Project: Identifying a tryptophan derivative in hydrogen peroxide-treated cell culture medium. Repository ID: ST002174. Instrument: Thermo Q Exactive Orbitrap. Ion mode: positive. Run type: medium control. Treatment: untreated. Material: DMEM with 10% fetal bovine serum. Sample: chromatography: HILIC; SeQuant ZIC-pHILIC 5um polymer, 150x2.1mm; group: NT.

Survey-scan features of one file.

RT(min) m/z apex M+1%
11.20 227.046 1.7e5 -
11.20 80.050 1.6e5 -
11.20 172.032 1.4e5 -
11.20 461.618 1.0e5 -
11.20 101.071 9.9e4 -
11.20 130.632 9.6e4 -
11.20 150.086 9.5e4 -
11.20 299.158 7.8e4 -
11.20 78.267 7.8e4 -
11.20 126.068 7.3e4 -
11.22 148.138 4.5e5 -
11.22 267.097 4.4e5 -
11.22 148.172 3.7e5 -
11.22 131.101 2.4e5 -
11.22 192.063 1.8e5 -
11.22 176.093 1.7e5 -
11.22 84.999 1.4e5 -
11.22 129.969 1.2e5 -
11.22 317.108 1.1e5 -
11.22 148.569 9.8e4 -
11.22 102.050 8.5e4 -
11.22 127.021 7.3e4 -
11.22 187.126 5.8e4 -
11.25 273.087 1.7e5 -
11.25 172.114 1.3e5 -
11.25 112.040 1.3e5 -
11.25 361.182 1.2e5 -
11.25 294.205 1.1e5 -
11.25 904.790 9.7e4 -
11.25 147.579 9.0e4 -
11.25 116.071 7.7e4 -
11.27 130.023 4.4e5 -
11.27 143.048 4.1e5 -
11.27 251.036 2.5e5 -
11.27 456.153 1.0e5 -
11.30 167.048 4.5e5 -
11.30 434.101 1.1e5 -
11.33 171.076 3.6e5 -
11.33 331.138 3.4e5 -
11.33 306.128 1.8e5 -
